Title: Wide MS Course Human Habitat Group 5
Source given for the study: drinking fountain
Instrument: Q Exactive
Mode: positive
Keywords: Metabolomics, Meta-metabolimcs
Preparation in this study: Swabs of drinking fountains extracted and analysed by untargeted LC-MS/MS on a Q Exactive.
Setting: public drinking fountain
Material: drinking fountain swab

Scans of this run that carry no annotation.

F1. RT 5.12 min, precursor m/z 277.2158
strong (>30%): 79.055 81.070 93.070 95.086 107.086 109.102 121.101 133.101 135.117 147.044 149.023 149.132 165.055 221.117
medium (5-30%): 91.055 105.071 119.087 147.117

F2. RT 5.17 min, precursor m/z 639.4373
strong (>30%): 81.071 93.070 95.087 97.101 107.086 109.103 119.086 121.101 123.081 125.096 133.101 135.117 137.134 151.114 159.117 184.073 189.115 227.131

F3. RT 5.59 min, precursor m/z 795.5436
strong (>30%): 795.543
weak (<5%): 81.071 89.061 93.071 95.087 107.087 109.102 121.102 125.097 133.103 184.076

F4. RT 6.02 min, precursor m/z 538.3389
strong (>30%): 413.323
medium (5-30%): 414.327 457.349 458.353
weak (<5%): 89.060 415.329 459.356

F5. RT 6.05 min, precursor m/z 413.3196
strong (>30%): 413.323
weak (<5%): 81.071 83.087 85.077 95.087 97.102 109.103 111.118 112.088 119.087 121.102 135.118 149.134 289.127 301.145 366.377 367.379 399.214

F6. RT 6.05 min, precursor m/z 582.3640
strong (>30%): 457.350 458.353
medium (5-30%): 501.376 502.379
weak (<5%): 89.060 459.356 503.382

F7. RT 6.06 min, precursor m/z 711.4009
strong (>30%): 501.376 502.379 633.454
medium (5-30%): 87.092 545.403
weak (<5%): 85.077 89.060 133.086 503.383 546.406 613.509

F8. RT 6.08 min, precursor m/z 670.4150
strong (>30%): 545.402 546.405
medium (5-30%): 589.428 590.431
weak (<5%): 89.060 547.407 591.434

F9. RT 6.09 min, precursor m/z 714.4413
strong (>30%): 589.428 590.431
medium (5-30%): 591.434 633.454 634.458
weak (<5%): 635.460

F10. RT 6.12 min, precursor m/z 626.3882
strong (>30%): 501.376 502.379
medium (5-30%): 89.060 545.402 546.405 547.407
weak (<5%): 85.102 87.045 133.086 355.076 503.381

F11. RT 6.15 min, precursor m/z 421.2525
strong (>30%): 357.208 375.218
medium (5-30%): 89.061 162.981 173.013 180.990 189.008 335.167 337.182 339.198 355.200 357.166 358.212 359.210 376.222 377.226
weak (<5%): 177.007 353.183

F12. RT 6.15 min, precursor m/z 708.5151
strong (>30%): 439.203 495.265 496.269 551.328 607.390 663.453
medium (5-30%): 89.060 133.086 327.077 383.140 384.144 440.206 497.271 552.331 608.393 609.397 664.456 665.457

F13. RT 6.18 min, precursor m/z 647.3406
strong (>30%): 647.341
medium (5-30%): 112.088 457.357 527.392 568.489
weak (<5%): 85.077 89.061 133.087 179.053 192.181 193.823 263.167 413.330 528.401

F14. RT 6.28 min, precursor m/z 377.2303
strong (>30%): 89.061 156.138
medium (5-30%): 87.045 107.087 110.073 151.098 314.890 355.200
weak (<5%): 85.102 85.894 95.087 131.018 133.087 189.113 203.099 373.716

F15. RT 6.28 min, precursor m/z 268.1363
strong (>30%): 89.061 98.985 133.087 195.126 223.121 268.135
medium (5-30%): 81.071 95.087 97.102 122.072 147.068 161.084 185.003 186.079 188.095 227.106 228.234 229.121

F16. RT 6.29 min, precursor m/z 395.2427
strong (>30%): 349.240 395.241
medium (5-30%): 81.071 83.087 85.102 89.061 95.087 109.102 110.072 133.087 173.013 189.008 195.126 294.058 303.233 309.155 331.188 349.195

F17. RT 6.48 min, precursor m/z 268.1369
strong (>30%): 89.060 98.985 185.001 195.122 227.108 229.124 268.135
medium (5-30%): 95.087 110.073 133.088 134.072 147.068 157.008 186.080 187.100 188.095 223.121 228.128

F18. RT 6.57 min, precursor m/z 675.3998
strong (>30%): 226.899
medium (5-30%): 98.985 146.933 226.878
weak (<5%): 228.899

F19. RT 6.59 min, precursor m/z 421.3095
strong (>30%): 421.309
medium (5-30%): 365.247 366.251
weak (<5%): 89.061 180.991 309.185 310.194 357.214 365.205

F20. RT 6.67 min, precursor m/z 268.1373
strong (>30%): 98.985 185.004 195.123
medium (5-30%): 81.071 89.061 95.087 110.073 133.087 134.073 147.068 157.008 161.084 173.084 187.086 187.100 227.108 229.124 241.123

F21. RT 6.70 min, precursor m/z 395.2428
strong (>30%): 349.242 395.240
medium (5-30%): 85.077 110.073 112.088 138.982 257.289 303.233 349.198 379.268
weak (<5%): 95.087 131.154 245.927 350.242

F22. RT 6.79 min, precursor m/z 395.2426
strong (>30%): 349.235 395.241
medium (5-30%): 85.077 95.087 177.007 303.232 331.179
weak (<5%): 81.071 85.066 97.102 110.072 350.244

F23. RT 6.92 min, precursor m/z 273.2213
strong (>30%): 273.221
medium (5-30%): 150.105 165.011 174.011 176.010 201.166 203.146
weak (<5%): 97.066 109.077 110.073 111.081 112.088 122.073 137.084 163.099 167.009 232.072 232.157

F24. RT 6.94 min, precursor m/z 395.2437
strong (>30%): 349.241 395.240
medium (5-30%): 112.088 331.182 349.197
weak (<5%): 85.077 97.102 109.102 131.170 145.017 159.118 173.012 174.992 179.852 189.008 303.234 350.240

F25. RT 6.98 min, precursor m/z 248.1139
strong (>30%): 137.084 161.085 179.096
medium (5-30%): 81.071 95.062 97.078 110.073 112.089 124.089 136.089 148.089 149.084 163.100 165.080 180.098 202.112 205.124 220.123

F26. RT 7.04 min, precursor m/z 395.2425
strong (>30%): 349.241 395.241
medium (5-30%): 110.072 303.232 331.181 349.195 350.244
weak (<5%): 85.066 85.077 95.087 112.088 119.984 133.087 136.088 158.997 174.992 189.007 333.178

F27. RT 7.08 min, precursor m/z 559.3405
strong (>30%): 222.965 279.027
medium (5-30%): 127.023 128.924 204.954 223.971 280.030 281.028 335.090
weak (<5%): 95.050 112.088 149.098 183.087 224.964 261.019

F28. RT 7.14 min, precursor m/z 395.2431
strong (>30%): 349.233 395.240
medium (5-30%): 303.235 349.194 350.243
weak (<5%): 81.071 85.077 110.073 112.089 112.862 174.993 177.008 189.007 245.052 331.183 332.184 333.179 371.194

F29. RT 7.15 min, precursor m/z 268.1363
strong (>30%): 98.985 157.008 185.001 195.123 223.121 268.136
medium (5-30%): 89.061 95.087 110.072 133.087 147.068 149.084 161.084 186.080 188.095 200.095 227.108 229.122

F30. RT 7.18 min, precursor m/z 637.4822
strong (>30%): 233.190 563.409 619.471 620.476
medium (5-30%): 177.130 191.109 219.104 234.197 237.116 293.157 295.174 349.223 377.213 405.306 433.280 451.293 564.421 621.492

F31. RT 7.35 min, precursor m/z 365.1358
strong (>30%): 365.135
medium (5-30%): 110.073 112.088 303.237 319.229
weak (<5%): 83.062 93.071 219.949 325.182

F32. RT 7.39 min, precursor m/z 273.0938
strong (>30%): 273.094
medium (5-30%): 110.073 111.093 147.000 149.084 150.105 165.011 174.009 176.009 232.070
weak (<5%): 111.081 112.088 122.073 148.089 167.008 201.165 203.145 230.142

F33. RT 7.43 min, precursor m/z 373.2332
strong (>30%): 90.977 327.227
medium (5-30%): 327.192 328.236
weak (<5%): 79.916 120.090 121.065 320.157 349.889

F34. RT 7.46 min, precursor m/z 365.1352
strong (>30%): 365.135
medium (5-30%): 110.072 111.093 136.088 184.891 319.229
weak (<5%): 85.077 87.093 191.107 245.993 323.165

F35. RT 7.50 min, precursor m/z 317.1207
strong (>30%): 317.120
medium (5-30%): 80.948 82.946 90.978
weak (<5%): 80.945 109.077 112.088 116.054 138.104 301.185

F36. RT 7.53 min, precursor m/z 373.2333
strong (>30%): 90.977 327.227
medium (5-30%): 327.192 328.230 373.237
weak (<5%): 80.949 136.076

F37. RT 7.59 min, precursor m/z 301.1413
strong (>30%): 301.141
medium (5-30%): 80.949 85.077 90.978 97.078 98.072 107.022 110.073 112.088 124.088 136.088 149.084 150.104 171.083 215.107 259.133 261.074 261.188

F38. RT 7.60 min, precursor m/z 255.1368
strong (>30%): 80.949 87.978 104.009 109.077 110.073 122.073 134.073 137.084 149.084 161.084 173.085 174.079 175.098 176.095 214.112 215.105 216.128 255.139

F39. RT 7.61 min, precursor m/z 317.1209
strong (>30%): 317.120
medium (5-30%): 80.949 82.946 90.978
weak (<5%): 82.942 87.093 96.057 98.073 109.077 110.073 111.093 134.879 136.088 151.099 253.864 276.914

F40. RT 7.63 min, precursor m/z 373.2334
strong (>30%): 90.977 327.227
medium (5-30%): 328.230 373.237
weak (<5%): 110.073 252.149 327.191 367.290

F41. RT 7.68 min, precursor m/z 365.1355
strong (>30%): 365.135
medium (5-30%): 90.978 162.999 184.891 303.235
weak (<5%): 80.949 110.073 149.086 151.099

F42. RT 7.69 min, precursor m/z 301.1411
strong (>30%): 301.140
medium (5-30%): 80.949 83.087 85.077 107.023 109.077 110.073 111.093 112.088 122.072 124.088 136.088 137.061 149.084 166.151 189.116 241.122 261.188

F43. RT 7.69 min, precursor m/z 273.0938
strong (>30%): 273.094
medium (5-30%): 110.073 112.088 124.088 150.105 165.010 174.011
weak (<5%): 85.077 109.077 122.072 136.088 149.083 163.099 175.099 176.009 189.116 232.072 233.079

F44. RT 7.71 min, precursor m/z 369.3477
strong (>30%): 85.077 325.212
medium (5-30%): 80.949 90.978 255.061 329.211
weak (<5%): 77.881 112.088 122.073 245.113 257.153 288.753

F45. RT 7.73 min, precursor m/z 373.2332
strong (>30%): 90.977 327.227
medium (5-30%): 80.949 327.192 328.231 373.235
weak (<5%): 75.063 110.073 158.966 315.195 329.245

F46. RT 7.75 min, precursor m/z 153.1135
strong (>30%): 111.092 112.087 136.087 153.115
medium (5-30%): 88.005 89.002 95.061 96.082 97.077 98.008 100.015 101.012 109.076 110.072 111.067 111.081 113.108 124.087

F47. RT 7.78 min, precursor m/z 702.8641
strong (>30%): 90.977 158.964 226.951
medium (5-30%): 226.930 294.938 296.866 362.926 430.915
weak (<5%): 80.949 216.926 227.958 563.511

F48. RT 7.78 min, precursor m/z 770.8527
strong (>30%): 90.977 158.964 226.951
medium (5-30%): 80.949 226.930 286.995 296.872 362.926 430.921
weak (<5%): 159.969 216.924 227.956 294.942 306.899 432.845 725.835

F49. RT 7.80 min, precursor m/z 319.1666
strong (>30%): 274.854 319.166
medium (5-30%): 90.978 184.892 234.860 256.848 272.860
weak (<5%): 80.949 149.072 213.116 216.852 244.863 246.860 252.880 254.848 273.860 278.142 297.871

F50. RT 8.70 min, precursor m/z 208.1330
strong (>30%): 149.060 184.969 203.938 208.136
medium (5-30%): 84.960 107.050 121.066 121.102 143.998 149.098 150.065 174.988 177.057 185.929 186.984 192.105
weak (<5%): 151.113 191.073

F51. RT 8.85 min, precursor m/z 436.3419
strong (>30%): 149.023
medium (5-30%): 150.028 167.036
weak (<5%): 189.875 235.117
